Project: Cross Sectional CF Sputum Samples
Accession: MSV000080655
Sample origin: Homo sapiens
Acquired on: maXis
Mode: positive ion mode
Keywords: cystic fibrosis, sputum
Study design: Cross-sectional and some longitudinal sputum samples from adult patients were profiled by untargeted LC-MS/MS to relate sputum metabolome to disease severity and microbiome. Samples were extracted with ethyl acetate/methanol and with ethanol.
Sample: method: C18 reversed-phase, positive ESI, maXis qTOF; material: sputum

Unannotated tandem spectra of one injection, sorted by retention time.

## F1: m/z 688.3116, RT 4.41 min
104.0357 48
136.0605 21
159.0798 100
160.0808 19
240.0891 60
290.1233 30
291.1331 24
301.1485 42
318.1254 26
318.1746 28
371.1327 79
372.1370 28
529.2222 32
557.2138 30

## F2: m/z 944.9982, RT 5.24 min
201.0216 30
203.0760 32
204.0745 31
221.0237 28
279.7242 34
317.0437 31
344.1546 27
387.0859 30
412.2476 28
478.6916 29
558.0192 28
606.8525 28
615.7831 30
944.9859 100

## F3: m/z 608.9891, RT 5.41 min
90.0362 16
101.0532 21
120.0726 31
136.0608 100
188.0960 25
216.0844 23
243.1279 17
253.1106 72
270.1292 28
315.0929 16
367.1484 18
384.1873 16
482.7365 16
500.2810 16

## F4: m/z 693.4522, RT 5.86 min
102.0410 14
112.0943 18
130.0493 14
147.0932 14
185.1219 16
191.2086 17
201.0596 14
215.1638 15
313.9119 13
326.1308 18
379.2104 14
506.7715 13
665.6500 14
693.4572 100

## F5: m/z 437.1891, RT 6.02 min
120.0837 10
140.0567 9
154.9996 8
193.1241 9
235.1884 8
251.1548 11
259.0834 8
263.1632 8
291.1096 8
303.1160 9
378.3287 8
408.1978 9
417.2604 8
437.1883 100

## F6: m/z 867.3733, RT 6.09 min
81.0520 8
87.0243 8
136.0641 12
169.0952 7
197.1172 7
289.9673 7
430.2441 7
437.1878 13
438.2128 8
453.1637 100
454.1666 34
455.1694 10
471.8444 8
639.7498 7

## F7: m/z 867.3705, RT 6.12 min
121.0682 3
215.1261 3
247.9138 4
255.0480 3
378.1274 3
438.1937 4
448.2589 3
453.1638 100
453.2556 3
454.1658 41
454.9506 3
455.0932 3
455.1636 14
456.1591 4

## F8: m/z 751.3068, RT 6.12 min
84.0818 6
127.0307 6
129.0888 10
130.0335 5
136.0621 5
170.0973 4
215.1313 11
334.8951 5
437.1892 100
438.1927 26
438.2575 4
439.1887 13
473.1887 4
720.8913 4

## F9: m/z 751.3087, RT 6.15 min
121.0770 6
129.0825 7
136.0625 7
147.1054 8
168.0654 7
184.0641 12
220.0438 7
360.8377 7
364.2823 7
371.1745 8
437.1894 100
437.2503 15
438.1952 29
451.1172 8

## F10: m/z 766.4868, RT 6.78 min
86.0767 16
104.0900 27
184.0619 15
184.0814 14
315.1534 12
400.9207 11
459.2502 25
461.2864 11
496.3391 17
518.3183 100
519.3279 15
520.3239 12
525.2635 10
764.5477 14

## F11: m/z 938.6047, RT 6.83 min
104.0898 4
138.0452 4
184.0599 7
252.7325 3
399.2663 5
485.2572 12
486.2611 7
496.3449 4
497.3644 4
522.3549 4
544.3347 100
545.3369 29
546.3323 9
547.3365 3

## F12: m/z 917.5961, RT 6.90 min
339.2919 63
340.2885 29
419.2545 19
420.2794 22
438.2917 66
439.2947 25
462.2889 66
480.3037 65
482.2577 42
482.3580 100
483.3740 24
485.2612 38
504.3396 27
544.3267 39

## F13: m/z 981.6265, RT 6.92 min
86.0764 9
104.0884 18
159.0779 8
228.1263 9
445.2674 14
483.3678 8
485.2630 15
504.3358 31
522.3552 10
544.3351 100
545.3394 22
546.2861 11
546.3443 30
833.2662 8

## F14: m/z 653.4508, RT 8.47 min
129.0559 9
138.0405 10
204.0776 9
247.0569 10
265.2700 9
267.1151 20
303.1643 11
323.1790 25
349.2051 100
349.2483 9
350.2129 24
351.2029 15
415.1730 12
433.1895 10

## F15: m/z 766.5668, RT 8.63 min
95.0685 10
146.9658 10
184.0621 100
184.1037 8
185.0638 13
186.0618 12
378.2744 19
577.5161 11
578.5220 11
627.5605 9
666.4744 12
707.4974 10
726.5600 8
766.5771 9

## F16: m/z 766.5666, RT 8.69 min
146.9700 12
178.9262 8
184.0615 100
185.0625 13
186.0686 12
204.0718 8
226.9386 8
239.2343 7
388.7973 7
504.3267 7
561.5095 8
577.6063 8
666.4734 7
707.4901 13

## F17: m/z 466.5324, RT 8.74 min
98.9676 13
104.1102 10
126.0852 11
133.0710 10
157.1082 10
157.9791 11
160.0222 10
215.2458 11
239.1501 9
282.1939 8
324.2635 13
361.1665 12
440.2439 9
466.5287 100

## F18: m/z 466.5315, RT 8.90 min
93.0554 11
126.1253 8
141.0585 9
233.1380 10
252.1925 10
315.9762 12
339.2825 8
343.2229 9
351.2391 10
355.1395 8
376.9805 9
382.1548 14
423.2050 10
466.5324 100

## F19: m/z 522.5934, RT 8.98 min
89.0429 16
103.9905 14
109.0920 12
140.0544 16
171.1205 15
181.0414 12
184.0579 15
255.0037 15
270.3038 25
322.2226 13
359.2724 13
519.3528 13
520.5723 21
522.5927 100

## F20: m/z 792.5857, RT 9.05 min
124.9868 7
146.9684 21
184.0623 100
587.5327 7
603.5336 8
605.5526 23
606.5490 13
731.4943 7
733.5093 31
734.5180 14
735.5303 12
736.5298 8
737.5399 15
792.5865 14

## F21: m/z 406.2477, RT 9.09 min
91.0351 5
111.1009 6
119.0674 12
136.9750 6
178.9448 5
182.1155 5
196.0999 61
197.1049 13
203.0903 5
223.0501 5
272.1260 5
288.1658 6
400.8606 6
406.2472 100

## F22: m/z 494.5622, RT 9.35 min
90.9556 11
142.9420 12
162.0354 9
170.9646 10
178.1136 9
184.8810 10
213.1190 11
233.0197 13
242.2962 15
242.8412 9
254.2614 11
282.2673 11
492.5283 10
494.5605 100

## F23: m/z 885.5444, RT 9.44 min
184.0615 100
283.0116 59
358.9745 18
565.2655 18
604.5342 19
605.5460 20
606.5408 22
627.5305 25
628.5356 20
698.5433 18
742.5615 23
810.6346 17
818.6025 21
885.5336 23

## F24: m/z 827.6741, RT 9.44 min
86.0754 6
184.0624 100
185.0665 7
198.9835 7
204.0861 7
305.9727 9
360.9924 7
572.7197 7
624.5015 8
768.4906 15
768.5640 9
771.4698 6
824.6362 9
825.1772 7

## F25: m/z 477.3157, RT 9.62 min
86.0792 31
125.0514 35
171.0542 37
171.0868 29
201.1179 33
211.0461 29
242.8382 29
246.9916 38
253.0299 31
253.0552 36
311.2763 34
365.1863 76
405.7998 27
477.3167 100

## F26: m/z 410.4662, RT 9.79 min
90.9613 13
128.0889 9
158.9502 8
186.2112 17
189.0051 8
214.2453 8
232.1284 7
242.2716 6
264.1285 9
282.2708 7
283.1700 8
301.1365 16
360.4038 6
410.4664 100

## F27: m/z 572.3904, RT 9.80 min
221.1319 18
227.1666 17
230.1021 20
248.1191 68
266.1255 18
267.1467 17
392.2904 16
400.2386 30
460.2618 19
461.2649 27
512.3664 45
513.3799 23
570.4202 20
572.3871 100

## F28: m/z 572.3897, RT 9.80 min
148.0183 13
202.1113 14
220.1242 18
248.1197 33
249.1224 14
266.1289 39
267.1340 17
348.1274 20
400.2357 51
401.2410 13
460.2625 38
461.2671 14
512.3691 33
572.3915 100

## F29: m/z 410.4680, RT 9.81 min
147.9844 8
175.0227 9
186.2111 11
187.0829 11
214.0050 8
242.2745 12
242.2962 13
243.2843 8
270.2373 18
297.0173 11
301.1451 8
313.1765 10
341.2185 10
410.4682 100

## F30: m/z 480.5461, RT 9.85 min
107.0313 6
109.0857 7
135.0851 6
148.0230 7
149.0803 7
166.1098 15
167.0976 7
176.0937 20
194.1052 17
204.0860 8
222.1031 31
240.1136 15
380.3261 7
480.5456 100

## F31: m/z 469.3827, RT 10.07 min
125.0160 10
145.0919 9
184.8790 10
189.0544 10
211.0821 9
240.2585 9
255.1248 9
272.1628 9
381.9533 9
385.6961 11
464.3663 13
466.5326 15
467.5274 10
469.3823 100

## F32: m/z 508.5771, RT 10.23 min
81.0520 6
109.0816 5
115.0565 5
127.0491 5
176.0552 10
184.8777 6
186.8708 5
228.2133 5
256.2591 10
268.2897 8
283.2834 5
284.0903 6
284.2848 5
508.5784 100

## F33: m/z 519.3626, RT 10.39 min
99.0963 6
134.0038 10
134.9930 7
137.0474 7
216.9410 6
233.0177 10
295.0987 6
338.1230 6
407.2335 24
408.2344 6
445.0833 7
462.3591 7
480.5022 7
519.3616 100

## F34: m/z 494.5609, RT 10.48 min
151.9872 11
171.0528 10
184.8746 15
254.2740 10
275.1549 11
293.1584 12
307.0953 10
349.1853 9
366.1019 13
369.1474 10
389.2367 9
410.6795 10
450.9863 11
494.5624 100

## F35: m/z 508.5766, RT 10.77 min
92.0548 18
103.9924 13
152.9518 15
184.8751 32
190.0310 19
219.0921 15
249.1140 13
256.1857 14
264.2541 15
270.1978 14
394.2925 13
463.2562 15
464.5186 19
508.5748 100

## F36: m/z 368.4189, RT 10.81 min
86.0792 14
90.9538 10
133.0413 11
133.0895 12
146.0706 10
148.1008 10
150.0792 10
162.0432 10
213.1016 16
253.0332 10
257.2152 10
308.2221 10
324.3194 18
368.4192 100

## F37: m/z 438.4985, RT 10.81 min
87.0263 14
90.9544 17
120.0381 17
132.9679 12
137.0451 16
176.0502 12
192.0732 12
214.2497 12
216.0664 13
224.1148 16
244.2469 12
268.2902 12
314.1240 13
438.4983 100

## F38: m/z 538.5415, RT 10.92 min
89.0429 16
150.9865 14
172.0190 15
243.9330 15
255.0939 14
281.2885 48
282.2724 75
283.2770 21
299.2996 50
300.3012 17
471.3348 15
520.5367 25
536.5718 100
538.5464 19

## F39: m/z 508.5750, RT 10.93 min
87.9524 10
98.9003 11
134.9877 11
199.0059 12
228.2253 10
254.2800 12
256.2535 25
282.2671 14
282.3058 20
295.0811 11
364.1986 12
439.1638 12
506.5077 17
508.5790 100

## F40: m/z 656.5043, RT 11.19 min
82.9246 16
95.0686 15
131.0673 14
139.0915 14
158.9520 13
179.0547 32
207.0601 33
216.9112 40
225.0661 100
226.0646 14
229.1847 15
268.0752 13
419.2285 13
485.0990 13

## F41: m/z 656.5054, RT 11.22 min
146.8405 17
161.0482 16
178.8894 14
180.0612 20
197.0674 29
207.0536 24
208.0647 15
216.9132 23
225.0652 100
226.0689 55
243.0799 30
367.6827 14
524.8268 18
544.3616 20

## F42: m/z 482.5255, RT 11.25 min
82.9246 13
107.9509 13
139.1056 10
184.8654 11
228.2227 19
254.2779 11
256.2554 19
256.2901 12
284.2919 16
288.1496 12
465.5267 17
480.5109 100
480.5524 23
482.5264 26

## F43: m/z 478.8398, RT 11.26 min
87.9585 61
90.9557 61
116.0934 64
142.9255 73
175.0199 65
177.9837 67
210.0855 56
238.2412 75
242.2768 56
256.2550 100
257.2629 56
268.2934 56
284.2871 57
337.0949 86

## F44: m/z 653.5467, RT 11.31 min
126.9800 16
133.0483 17
134.0109 17
163.0979 19
176.0530 34
190.1578 16
218.9118 19
225.0674 100
226.0665 20
243.0793 32
264.1163 37
315.0023 21
355.2050 19
360.9632 16

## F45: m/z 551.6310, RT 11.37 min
134.0706 35
140.9854 32
148.9196 30
153.1046 31
158.9502 30
162.0318 30
216.9148 90
260.2786 32
266.2458 34
268.2999 48
299.0047 34
511.3834 39
548.4494 38
551.6313 100

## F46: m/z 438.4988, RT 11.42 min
115.0204 8
120.9437 8
134.9860 8
162.0363 8
172.9799 9
176.0539 22
184.1578 8
200.9882 8
227.1905 8
229.1605 9
242.2746 8
243.2844 8
370.3633 11
438.4998 100

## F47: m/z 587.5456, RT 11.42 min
134.9912 14
186.1868 21
188.9394 14
195.9498 16
216.9109 26
260.1437 14
269.7540 17
270.0774 18
278.9904 15
281.2929 17
313.1802 15
336.1188 14
423.4598 16
587.5463 100

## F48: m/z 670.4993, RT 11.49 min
101.0432 14
148.0181 13
206.8844 14
210.8840 16
226.9385 27
241.0936 14
257.9930 13
430.0091 14
436.0737 14
465.0978 14
558.3682 26
559.3826 13
611.0814 14
670.4942 100

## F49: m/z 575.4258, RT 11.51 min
132.9746 8
147.0065 14
173.1079 8
184.9679 8
233.0119 7
247.9734 7
252.8652 8
266.2770 14
299.2243 7
371.1745 9
393.1567 8
463.2981 35
464.3091 14
575.4224 100

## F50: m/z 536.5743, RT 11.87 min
134.9897 10
158.9398 7
176.0471 12
181.1133 8
216.9109 9
226.0737 7
233.0199 7
270.2729 8
282.2708 11
283.2686 10
284.2901 11
285.2884 9
299.2950 11
536.5711 100

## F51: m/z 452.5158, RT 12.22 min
80.9262 14
132.9794 10
134.0039 10
141.0020 11
156.9314 11
184.1336 11
187.0174 10
216.9118 19
243.0831 10
260.9462 10
292.7063 9
395.3599 11
426.2465 10
452.5196 100

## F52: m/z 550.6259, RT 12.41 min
90.9575 9
111.1031 8
162.0347 8
162.9832 13
176.0553 15
220.9413 9
230.9726 11
231.1086 9
298.3722 9
481.2750 8
508.5380 10
534.5613 9
548.6334 8
550.6261 100

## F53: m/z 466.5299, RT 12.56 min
106.0503 7
148.9460 7
164.0661 6
175.0300 6
255.2225 6
266.1188 7
268.1626 7
281.8830 6
295.1459 7
302.0057 7
337.1177 8
408.4504 8
464.5156 11
466.5309 100

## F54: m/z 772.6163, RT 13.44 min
97.0837 13
120.0619 12
184.0621 100
264.2512 11
284.1174 11
299.1661 10
339.2751 10
342.1814 10
385.2701 10
414.2852 11
541.3400 11
644.9149 10
674.5483 10
743.4399 11
